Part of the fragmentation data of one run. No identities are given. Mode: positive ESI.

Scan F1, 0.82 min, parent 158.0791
66.047/83
90.036/56
94.042/999
96.055/45
97.011/163
97.077/110
115.034/48
126.015/149
131.064/754
133.060/99

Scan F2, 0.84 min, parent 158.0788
65.040/70
81.037/77
88.023/140
94.042/999
95.048/84
97.010/93
97.075/68
100.023/72
126.012/134
131.064/719

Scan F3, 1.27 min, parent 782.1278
143.074/16
144.081/999
145.084/108
161.107/147
162.102/19
622.027/208
623.028/25

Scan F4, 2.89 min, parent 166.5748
116.051/149
128.048/213
132.024/163
133.029/123
135.048/433
136.056/890
148.057/999
155.062/379
161.027/239
163.067/932

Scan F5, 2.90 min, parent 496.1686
130.056/309
131.064/215
137.084/999
138.089/173
196.043/119
223.091/396
280.113/371
312.084/391
313.092/169
315.149/152

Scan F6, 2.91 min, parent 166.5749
109.045/162
116.048/215
128.050/335
132.025/173
135.048/431
136.056/758
148.056/999
155.062/475
161.028/336
163.066/498

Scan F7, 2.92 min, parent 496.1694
130.056/290
131.063/185
137.084/999
138.088/161
223.091/372
280.112/433
281.115/164
312.085/382
313.090/203
315.149/166

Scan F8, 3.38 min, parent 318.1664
145.019/265
159.094/372
161.065/228
189.046/362
207.057/304
233.072/230
251.080/296
252.080/206
315.659/999
316.155/190

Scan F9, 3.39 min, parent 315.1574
161.066/210
163.029/294
189.045/232
196.085/178
207.055/447
233.070/395
251.082/419
277.099/403
293.144/385
315.159/999

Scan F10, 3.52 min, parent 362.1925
96.046/79
140.017/999
141.025/399
142.032/51
165.028/69
184.041/67
207.056/48
251.078/87
359.686/85
362.190/373

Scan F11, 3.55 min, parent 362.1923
140.017/999
141.024/295
142.036/33
165.025/140
182.028/56
183.036/29
184.047/88
323.051/26
347.056/36
359.681/30

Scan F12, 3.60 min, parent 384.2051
381.701/261
382.204/165
384.205/999

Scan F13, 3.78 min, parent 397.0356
139.009/66
140.015/151
141.024/994
142.031/203
171.988/999
172.992/92
173.982/68
183.033/122
184.043/253
214.000/62

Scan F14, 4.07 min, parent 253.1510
152.062/165
165.070/165
166.077/128
167.086/999

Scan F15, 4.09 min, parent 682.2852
147.044/107
179.069/91
207.067/285
208.068/41
221.081/999
222.085/111
403.141/42
623.211/144
624.216/54
682.286/170

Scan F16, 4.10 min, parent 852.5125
136.080/10
850.496/21
852.511/999

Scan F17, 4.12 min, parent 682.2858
145.025/58
147.046/114
175.040/61
177.055/125
179.071/82
207.065/362
221.082/999
222.087/130
623.209/90
682.286/137

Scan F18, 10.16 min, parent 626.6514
190.902/89
394.971/49
478.996/56
540.006/46
541.011/129
542.012/92
559.016/62
623.031/999
624.035/639
625.032/129

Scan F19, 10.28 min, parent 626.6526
190.903/73
393.973/40
477.997/52
541.009/145
542.011/63
559.021/41
622.029/50
623.033/999
624.035/799
625.036/113

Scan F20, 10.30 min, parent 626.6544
351.965/50
477.991/47
478.994/73
541.010/164
542.006/81
559.021/70
622.030/106
623.032/999
624.034/758
625.035/67

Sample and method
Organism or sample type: Homo sapiens
Acquired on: impact
Study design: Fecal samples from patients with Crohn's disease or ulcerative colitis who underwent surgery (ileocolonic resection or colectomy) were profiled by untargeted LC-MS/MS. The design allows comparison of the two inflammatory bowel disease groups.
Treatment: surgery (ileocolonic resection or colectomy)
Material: feces
Clinical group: ulcerative colitis
Project: SEED Grants - IBD Fecal
